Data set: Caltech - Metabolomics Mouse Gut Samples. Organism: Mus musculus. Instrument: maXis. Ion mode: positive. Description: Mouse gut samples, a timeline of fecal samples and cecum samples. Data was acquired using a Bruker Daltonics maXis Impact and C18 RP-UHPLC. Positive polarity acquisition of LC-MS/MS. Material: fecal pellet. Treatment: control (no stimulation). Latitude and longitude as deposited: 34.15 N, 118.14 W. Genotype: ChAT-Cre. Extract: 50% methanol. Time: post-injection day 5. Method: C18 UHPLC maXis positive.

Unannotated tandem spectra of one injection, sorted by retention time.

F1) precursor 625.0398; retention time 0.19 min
331.9553 ... 2, 351.9594 ... 1, 393.9717 ... 3, 413.9788 ... 2, 415.9744 ... 2, 455.9860 ... 2, 475.9948 ... 3, 477.9907 ... 5, 540.0073 ... 13, 541.0121 ... 2, 558.0172 ... 4, 622.0295 ... 100, 623.0324 ... 19

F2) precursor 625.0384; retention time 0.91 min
331.9537 ... 1, 351.9608 ... 1, 393.9702 ... 3, 413.9769 ... 2, 415.9730 ... 1, 455.9854 ... 2, 475.9946 ... 3, 477.9894 ... 5, 540.0062 ... 12, 541.0075 ... 2, 558.0172 ... 4, 622.0289 ... 100, 623.0306 ... 18

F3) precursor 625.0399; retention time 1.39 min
331.9521 ... 1, 393.9702 ... 3, 413.9769 ... 2, 415.9722 ... 2, 455.9892 ... 2, 475.9930 ... 3, 477.9893 ... 4, 540.0060 ... 12, 541.0082 ... 2, 558.0161 ... 4, 622.0293 ... 100, 623.0321 ... 19

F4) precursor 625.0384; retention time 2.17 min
331.9537 ... 1, 393.9703 ... 2, 413.9752 ... 1, 415.9709 ... 2, 455.9865 ... 2, 475.9937 ... 3, 477.9893 ... 4, 540.0065 ... 11, 541.0069 ... 2, 558.0177 ... 4, 622.0289 ... 100, 623.0316 ... 19

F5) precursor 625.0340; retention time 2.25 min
331.9546 ... 1, 393.9703 ... 3, 413.9769 ... 2, 415.9702 ... 2, 455.9884 ... 2, 475.9949 ... 2, 477.9902 ... 4, 540.0067 ... 10, 541.0090 ... 2, 558.0170 ... 4, 622.0287 ... 100, 623.0313 ... 19

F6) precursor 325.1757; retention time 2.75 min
82.0641 ... 1, 83.0480 ... 1, 101.0586 ... 3, 124.0617 ... 3, 125.0700 ... 3, 126.0544 ... 7, 127.0572 ... 1, 151.0871 ... 1, 163.0850 ... 2, 179.1174 ... 1, 189.1000 ... 2, 207.1122 ... 18, 208.1147 ... 3, 224.1128 ... 1, 225.1227 ... 28, 226.1264 ... 4, 307.1649 ... 7, 308.1657 ... 1, 325.1755 ... 100

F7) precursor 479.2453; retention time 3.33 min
116.0689 ... 4, 120.0817 ... 6, 156.0752 ... 4, 479.2451 ... 100

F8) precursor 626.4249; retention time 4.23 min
168.0005 ... 1, 290.9241 ... 1, 331.9543 ... 2, 394.9742 ... 3, 414.9750 ... 1, 416.9757 ... 1, 455.9903 ... 1, 456.9923 ... 2, 475.9930 ... 1, 477.0132 ... 2, 477.9967 ... 2, 478.9918 ... 3, 539.9986 ... 2, 541.0099 ... 11, 542.0095 ... 2, 559.0233 ... 6, 622.0246 ... 4, 622.9283 ... 1, 623.0312 ... 100, 624.0341 ... 26

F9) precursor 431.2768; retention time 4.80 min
109.0970 ... 2, 119.0850 ... 2, 131.0839 ... 4, 147.1149 ... 3, 159.1142 ... 6, 161.1342 ... 4, 163.1093 ... 4, 189.1645 ... 3, 319.2338 ... 2, 337.2498 ... 7, 355.2619 ... 12, 356.2654 ... 2, 429.2556 ... 2, 431.2774 ... 100

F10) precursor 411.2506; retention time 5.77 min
411.2513 ... 100

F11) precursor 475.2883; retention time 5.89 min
417.2803 ... 17, 418.2836 ... 4, 475.2882 ... 100

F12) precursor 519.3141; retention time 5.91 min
461.3078 ... 16, 462.3129 ... 7, 481.2922 ... 2, 519.3149 ... 100
